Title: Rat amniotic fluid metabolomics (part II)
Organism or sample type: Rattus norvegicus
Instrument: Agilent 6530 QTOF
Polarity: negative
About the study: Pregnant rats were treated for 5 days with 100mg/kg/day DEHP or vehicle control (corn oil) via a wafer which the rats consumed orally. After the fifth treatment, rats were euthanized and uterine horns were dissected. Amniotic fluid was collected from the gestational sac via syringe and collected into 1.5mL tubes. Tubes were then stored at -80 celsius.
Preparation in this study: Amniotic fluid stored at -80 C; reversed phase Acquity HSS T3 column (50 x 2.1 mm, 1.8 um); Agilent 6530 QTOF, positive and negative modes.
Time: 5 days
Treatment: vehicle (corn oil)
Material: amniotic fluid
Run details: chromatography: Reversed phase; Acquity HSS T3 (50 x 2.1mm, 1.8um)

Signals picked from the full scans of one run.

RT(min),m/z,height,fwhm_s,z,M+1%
25.41,199.852,8.1e2,8,-,-
25.42,836.641,9.5e2,5,1,57
25.42,502.856,8.7e2,21,-,-
25.42,173.956,2.0e3,11,-,-
25.42,166.923,1.4e3,15,-,-
25.43,260.903,1.3e3,6,-,-
25.43,300.901,9.5e2,55,-,-
25.43,482.878,9.1e2,6,-,-
25.43,346.898,8.7e2,3,-,-
25.45,806.594,3.2e3,6,1,49
25.46,102.952,2.8e3,4,-,-
25.46,829.649,9.7e2,6,1,61
25.47,184.903,8.4e2,4,-,-
25.49,149.918,1.3e3,12,-,-
25.49,215.872,8.4e2,21,-,-
25.50,148.938,8.8e2,4,-,-
25.52,199.850,1.2e3,7,-,-
25.53,328.891,1.0e3,26,-,-
25.54,958.638,1.1e3,5,1,62
25.54,189.916,9.3e2,16,-,-
25.54,872.687,9.0e2,6,1,64
25.54,862.654,8.9e2,5,1,73
25.55,287.835,8.9e2,14,-,-
25.56,230.871,3.4e3,19,-,-
25.57,232.914,1.4e3,48,-,-
25.57,414.889,1.1e3,23,-,-
25.57,863.563,9.0e2,36,-,-
25.57,482.876,9.5e2,15,-,-
25.58,231.870,1.1e3,9,-,-
25.60,744.555,2.0e3,5,1,46
25.60,268.856,1.2e3,4,-,-
25.60,226.977,9.9e2,33,-,-
25.61,829.648,1.2e3,7,1,74
25.61,184.903,9.2e2,6,-,-
25.61,192.832,8.2e2,31,-,-
25.62,829.642,1.2e3,5,1,74
25.62,278.884,1.0e3,4,-,-
25.63,195.814,9.9e2,6,-,-
25.63,158.891,9.4e2,8,-,-
25.64,197.808,1.1e3,12,-,-
25.64,900.601,9.5e2,5,1,71
25.67,246.890,8.9e2,14,-,-
25.68,189.918,1.0e3,14,-,-
25.68,172.870,1.0e3,46,-,-
25.69,184.906,1.0e3,13,-,-
25.69,924.648,8.4e2,6,-,-
25.71,132.872,2.0e3,13,-,-
25.71,174.876,9.8e2,15,-,-
25.71,328.893,9.8e2,4,-,-
25.71,149.994,8.3e2,16,-,-
25.72,197.810,1.3e3,7,-,-
25.72,845.632,1.3e3,6,-,-
25.72,115.954,1.2e3,9,-,-
25.72,269.840,9.2e2,32,-,-
25.72,923.651,1.3e3,7,-,-
25.72,846.646,8.5e2,8,-,-
25.75,245.892,1.4e3,4,-,-
25.75,174.872,8.7e2,2,-,-
25.76,165.896,1.7e3,17,-,-
25.76,395.388,1.0e3,4,-,-
25.77,219.838,9.3e2,6,-,-
25.77,256.236,8.6e2,43,-,-
25.77,231.868,1.2e3,3,-,-
25.77,225.798,8.5e2,25,-,-
25.78,201.883,2.3e3,7,-,-
25.78,207.923,1.3e3,17,-,-
25.78,270.852,9.8e2,7,-,-
25.80,446.904,9.3e2,5,-,-
25.81,165.895,2.0e3,72,-,-
25.82,482.873,8.2e2,14,-,-
25.82,508.876,1.1e3,20,-,-
25.82,251.843,8.7e2,7,-,-
25.84,300.899,8.1e2,7,-,-
25.87,166.924,1.6e3,108,-,-
25.87,465.305,1.7e3,32,-,-
25.87,190.908,8.8e2,6,-,-
25.88,117.025,8.5e2,43,-,-
25.89,184.907,1.1e3,16,-,-
25.89,300.897,8.8e2,4,-,-
25.90,189.917,1.2e3,3,-,-
25.90,158.891,1.1e3,10,-,-
25.91,231.869,1.5e3,12,-,-
25.92,201.884,2.0e3,2,-,-
25.92,953.540,8.7e2,22,1,59
25.92,202.864,8.6e2,7,-,-
25.92,967.004,1.1e3,91,-,-
25.94,222.843,9.0e2,7,-,-
25.95,914.604,2.1e3,6,1,68
25.95,828.660,1.4e3,7,1,56
25.95,818.634,1.3e3,5,1,65
25.95,269.839,1.0e3,9,-,-
25.97,695.503,1.3e3,5,1,52
25.97,508.875,1.1e3,20,-,-
25.97,278.897,1.0e3,8,-,-
25.99,260.901,1.5e3,36,-,-
25.99,269.841,1.1e3,15,-,-
25.99,159.945,8.5e2,5,-,-
26.00,260.896,1.5e3,5,-,-
26.00,724.518,1.2e3,5,1,59
26.00,219.835,9.8e2,4,-,-
